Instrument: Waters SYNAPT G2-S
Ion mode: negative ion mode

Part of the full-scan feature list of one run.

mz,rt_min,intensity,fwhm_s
195.104,7.75,1.2e3,20
333.637,7.75,9.4e2,11
727.411,7.76,3.1e4,34
251.098,7.76,1.6e4,11
1077.665,7.76,1.2e4,26
1114.606,7.76,1.1e4,26
351.246,7.76,9.5e3,32
709.460,7.76,8.3e3,29
677.418,7.76,8.2e3,28
752.371,7.76,6.3e3,29
787.369,7.76,4.0e3,28
691.435,7.76,3.6e3,23
204.117,7.76,3.4e3,15
603.328,7.76,2.9e3,13
229.086,7.76,2.7e3,39
1191.519,7.76,1.9e3,26
61.988,7.76,1.8e3,26
225.115,7.76,1.8e3,28
333.771,7.76,1.5e3,13
824.404,7.76,1.5e3,6
799.377,7.76,1.5e3,33
808.364,7.76,1.3e3,15
333.941,7.76,1.3e3,13
390.199,7.76,1.2e3,19
1119.603,7.76,1.2e3,20
333.236,7.79,9.5e3,35
491.141,7.79,4.3e3,35
786.374,7.79,3.9e3,18
435.148,7.79,3.5e3,29
808.377,7.79,1.8e3,19
679.424,7.79,1.4e3,19
625.310,7.79,1.3e3,11
173.099,7.79,9.9e2,24
671.464,7.79,9.8e2,16
686.387,7.79,9.7e2,33
1193.564,7.79,9.6e2,10
789.408,7.79,9.6e2,22
663.402,7.81,1.1e4,28
787.405,7.81,5.0e3,37
693.515,7.81,2.1e3,8
856.293,7.81,2.0e3,30
491.173,7.81,1.3e3,17
796.353,7.81,9.8e2,14
453.166,7.83,3.1e3,5
406.147,7.83,2.6e3,38
767.372,7.83,1.9e3,27
1167.532,7.83,1.3e3,7
470.123,7.83,1.2e3,16
857.310,7.83,1.2e3,11
451.148,7.84,4.8e4,46
209.087,7.84,2.5e3,12
685.387,7.84,2.1e3,10
512.065,7.84,1.5e3,12
241.087,7.84,1.4e3,32
809.374,7.84,1.3e3,18
841.339,7.84,1.3e3,11
643.433,7.84,1.2e3,21
292.205,7.84,1.0e3,37
904.303,7.84,1.0e3,6
435.180,7.86,1.1e4,12
492.150,7.86,5.6e3,43
481.181,7.86,4.2e3,13
450.148,7.86,4.1e3,9
824.354,7.86,3.1e3,10
806.383,7.86,3.0e3,34
807.377,7.86,2.8e3,26
355.193,7.86,2.5e3,46
421.215,7.86,2.4e3,10
327.188,7.86,1.9e3,6
699.401,7.86,1.6e3,24
514.062,7.86,1.1e3,25
227.130,7.86,1.1e3,6
463.166,7.86,9.8e2,6
731.449,7.86,9.6e2,20
855.396,7.86,9.5e2,9
496.146,7.88,4.0e4,14
434.145,7.88,9.6e3,24
793.423,7.88,3.1e3,8
499.154,7.88,2.6e3,10
859.295,7.88,1.2e3,6
517.174,7.88,1.1e3,10
507.114,7.88,1.1e3,38
597.079,7.88,1.0e3,9
902.306,7.88,1.0e3,9
792.342,7.90,1.3e4,9
476.088,7.90,7.7e3,9
441.193,7.90,4.9e3,11
455.144,7.90,3.0e3,12
450.139,7.90,2.2e3,14
564.135,7.90,2.0e3,10
480.150,7.90,2.0e3,25
809.395,7.90,1.6e3,11
503.170,7.90,1.1e3,7
480.084,7.90,1.1e3,11
761.385,7.90,1.0e3,15
873.367,7.90,9.3e2,8
519.136,7.91,2.9e3,9
546.129,7.91,2.5e3,12
454.151,7.91,2.4e3,12
487.198,7.91,2.4e3,10
